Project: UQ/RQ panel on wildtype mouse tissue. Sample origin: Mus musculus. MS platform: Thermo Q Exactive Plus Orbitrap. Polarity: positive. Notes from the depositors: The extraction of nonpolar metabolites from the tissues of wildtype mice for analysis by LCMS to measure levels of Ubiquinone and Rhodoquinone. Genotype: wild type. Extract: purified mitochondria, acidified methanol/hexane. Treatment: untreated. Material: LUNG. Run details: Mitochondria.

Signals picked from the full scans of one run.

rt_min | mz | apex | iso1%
4.96 | 675.498 | 1.5e4 | -
4.96 | 980.806 | 1.5e4 | -
4.96 | 961.742 | 1.4e4 | -
4.96 | 863.625 | 1.4e4 | -
4.97 | 692.651 | 4.8e4 | 59
4.97 | 830.696 | 4.3e4 | 58
4.97 | 642.509 | 4.3e4 | -
4.97 | 631.551 | 4.3e4 | -
4.97 | 680.582 | 4.0e4 | -
4.97 | 869.722 | 4.0e4 | -
4.97 | 780.703 | 3.9e4 | -
4.97 | 912.747 | 3.8e4 | -
4.97 | 713.625 | 3.7e4 | -
4.97 | 750.688 | 3.3e4 | 61
4.97 | 809.621 | 3.2e4 | -
4.97 | 654.503 | 3.2e4 | -
4.97 | 656.610 | 2.9e4 | -
4.97 | 902.708 | 2.9e4 | -
4.97 | 808.728 | 2.8e4 | -
4.97 | 720.677 | 2.8e4 | -
4.97 | 836.566 | 2.7e4 | -
4.97 | 676.632 | 2.6e4 | -
4.97 | 661.505 | 2.6e4 | -
4.97 | 862.761 | 2.5e4 | -
4.97 | 805.696 | 2.4e4 | -
4.97 | 782.693 | 2.2e4 | -
4.97 | 739.668 | 2.1e4 | -
4.97 | 647.600 | 2.1e4 | -
4.97 | 749.690 | 1.6e4 | -
4.97 | 705.506 | 1.6e4 | -
4.97 | 767.380 | 1.5e4 | -
4.97 | 768.114 | 1.5e4 | -
4.97 | 963.785 | 1.4e4 | -
4.98 | 692.659 | 4.8e4 | 59
4.98 | 736.681 | 4.7e4 | 45
4.98 | 878.755 | 4.5e4 | -
4.98 | 726.622 | 4.4e4 | -
4.98 | 943.739 | 4.4e4 | 78
4.98 | 904.771 | 4.2e4 | 59
4.98 | 668.624 | 3.7e4 | -
4.98 | 776.712 | 3.6e4 | -
4.98 | 936.746 | 3.4e4 | -
4.98 | 894.724 | 3.2e4 | -
4.98 | 799.664 | 3.2e4 | -
4.98 | 930.769 | 3.1e4 | -
4.98 | 743.633 | 3.1e4 | -
4.98 | 868.726 | 3.0e4 | -
4.98 | 867.719 | 2.9e4 | -
4.98 | 813.714 | 2.9e4 | -
4.98 | 796.669 | 2.9e4 | -
4.98 | 716.533 | 2.8e4 | -
4.98 | 852.738 | 2.7e4 | -
4.98 | 797.135 | 2.6e4 | -
4.98 | 879.772 | 2.5e4 | -
4.98 | 618.615 | 2.5e4 | -
4.98 | 824.726 | 2.4e4 | -
4.98 | 731.601 | 2.4e4 | -
4.98 | 859.708 | 2.3e4 | -
4.98 | 865.660 | 2.3e4 | -
4.98 | 836.585 | 2.3e4 | -
4.98 | 850.761 | 2.2e4 | -
4.98 | 753.650 | 2.2e4 | -
4.98 | 840.711 | 2.1e4 | -
4.98 | 756.663 | 2.0e4 | -
4.98 | 882.742 | 1.8e4 | -
4.98 | 881.745 | 1.7e4 | -
4.98 | 890.790 | 1.6e4 | -
4.98 | 629.512 | 1.6e4 | -
4.98 | 619.427 | 1.6e4 | -
4.98 | 627.479 | 1.5e4 | -
4.98 | 674.515 | 1.4e4 | -
5.00 | 935.722 | 4.4e4 | -
5.00 | 917.710 | 4.1e4 | 68
5.00 | 938.805 | 3.9e4 | 88
5.00 | 683.607 | 2.9e4 | -
5.00 | 611.352 | 2.7e4 | -
5.00 | 891.674 | 2.7e4 | -
5.00 | 640.582 | 2.6e4 | -
5.00 | 907.643 | 2.5e4 | -
5.00 | 732.565 | 2.4e4 | -
5.00 | 872.747 | 2.4e4 | -
5.00 | 697.633 | 2.3e4 | -
5.00 | 955.768 | 2.3e4 | 93
5.00 | 713.440 | 2.2e4 | -
5.00 | 711.411 | 2.2e4 | -
5.00 | 962.766 | 2.2e4 | -
5.00 | 851.739 | 2.0e4 | -
5.00 | 706.506 | 2.0e4 | -
5.00 | 903.723 | 2.0e4 | -
5.00 | 874.775 | 1.9e4 | -
5.00 | 790.720 | 1.9e4 | -
5.00 | 764.555 | 1.8e4 | -
5.00 | 832.640 | 1.8e4 | -
5.00 | 735.687 | 1.8e4 | -
5.00 | 991.741 | 1.8e4 | -
5.00 | 705.652 | 1.7e4 | -
5.00 | 712.419 | 1.7e4 | -
5.00 | 691.641 | 1.6e4 | -
5.00 | 723.670 | 1.5e4 | -
5.01 | 857.690 | 3.5e4 | -
5.01 | 822.743 | 3.0e4 | -
5.01 | 811.715 | 2.9e4 | -
5.01 | 928.764 | 2.8e4 | 82
5.01 | 836.743 | 2.6e4 | -
5.01 | 887.735 | 2.4e4 | -
5.01 | 864.766 | 2.0e4 | -
5.01 | 677.482 | 1.7e4 | -
5.01 | 966.801 | 1.7e4 | -
5.01 | 985.782 | 1.6e4 | -
5.01 | 984.791 | 1.5e4 | -
5.01 | 958.785 | 1.4e4 | -
5.01 | 977.736 | 1.3e4 | -
5.02 | 706.666 | 4.1e4 | 59
5.02 | 621.545 | 3.8e4 | -
5.02 | 825.667 | 3.7e4 | -
5.02 | 800.677 | 3.5e4 | -
5.02 | 870.725 | 3.3e4 | -
5.02 | 842.689 | 3.1e4 | -
5.02 | 877.756 | 2.8e4 | -
5.02 | 748.555 | 2.8e4 | -
5.02 | 924.781 | 2.5e4 | -
5.02 | 777.705 | 1.9e4 | -
5.02 | 972.757 | 1.8e4 | -
5.02 | 680.667 | 1.6e4 | -
5.02 | 790.583 | 1.4e4 | -
5.02 | 720.046 | 1.3e4 | -
5.03 | 749.556 | 3.9e4 | -
5.03 | 643.617 | 3.5e4 | -
5.03 | 876.783 | 3.5e4 | -
5.03 | 679.476 | 3.2e4 | -
5.03 | 801.675 | 3.2e4 | -
5.03 | 898.760 | 3.2e4 | -
5.03 | 725.548 | 3.0e4 | -
5.03 | 715.616 | 2.4e4 | -
5.03 | 826.155 | 2.3e4 | -
5.03 | 669.627 | 2.1e4 | -
5.03 | 934.709 | 2.1e4 | -
5.03 | 659.604 | 2.0e4 | -
5.03 | 734.568 | 1.9e4 | -
5.03 | 693.460 | 1.8e4 | -
5.03 | 709.649 | 1.6e4 | -
5.03 | 703.528 | 1.6e4 | -
5.04 | 761.574 | 4.6e4 | -
5.04 | 656.525 | 4.3e4 | -
5.04 | 787.573 | 3.8e4 | -
5.04 | 621.436 | 3.7e4 | -
5.04 | 725.558 | 3.7e4 | -
5.04 | 788.587 | 3.5e4 | -
5.04 | 756.652 | 3.1e4 | -
5.04 | 834.756 | 3.0e4 | -
5.04 | 815.651 | 2.7e4 | -
5.04 | 748.545 | 2.7e4 | -
5.04 | 747.551 | 2.6e4 | -
5.04 | 762.711 | 2.1e4 | -
5.04 | 838.743 | 1.8e4 | -
5.04 | 879.608 | 1.8e4 | -
5.04 | 717.662 | 1.7e4 | -
5.04 | 689.523 | 1.7e4 | -
5.04 | 655.632 | 1.6e4 | -
5.05 | 686.580 | 5.0e4 | 61
5.05 | 833.592 | 4.0e4 | -
5.05 | 734.705 | 3.1e4 | -
5.05 | 735.706 | 2.5e4 | -
5.05 | 821.733 | 2.4e4 | -
5.05 | 784.677 | 2.1e4 | -
5.05 | 753.668 | 1.7e4 | -
5.05 | 890.780 | 1.7e4 | -
5.05 | 835.585 | 1.7e4 | -
5.05 | 818.717 | 1.5e4 | -
5.05 | 959.760 | 1.5e4 | -
5.05 | 700.650 | 1.3e4 | -
5.06 | 828.644 | 4.0e4 | -
5.06 | 800.485 | 3.7e4 | -
5.06 | 799.485 | 3.6e4 | -
5.06 | 927.724 | 2.8e4 | -
5.06 | 834.222 | 2.4e4 | 84
5.06 | 810.541 | 2.3e4 | -
5.06 | 798.489 | 2.2e4 | -
5.06 | 690.523 | 2.0e4 | -
5.07 | 732.675 | 3.9e4 | 60
5.07 | 801.483 | 3.5e4 | 54
5.07 | 854.695 | 2.9e4 | -
5.07 | 936.725 | 2.6e4 | -
5.07 | 693.671 | 2.5e4 | -
5.07 | 968.734 | 2.4e4 | -
5.07 | 685.618 | 2.4e4 | -
5.07 | 680.651 | 2.2e4 | -
5.07 | 855.179 | 2.2e4 | -
5.07 | 947.718 | 2.1e4 | -
5.07 | 901.693 | 2.0e4 | -
5.07 | 845.702 | 1.8e4 | -
5.07 | 661.493 | 1.7e4 | -
5.07 | 734.560 | 1.6e4 | -
5.07 | 802.694 | 1.3e4 | -
5.08 | 935.707 | 3.5e4 | -
5.08 | 656.633 | 3.2e4 | -
5.08 | 796.542 | 3.0e4 | -
5.08 | 635.465 | 2.9e4 | -
5.08 | 783.676 | 2.3e4 | -
5.08 | 687.429 | 2.0e4 | -
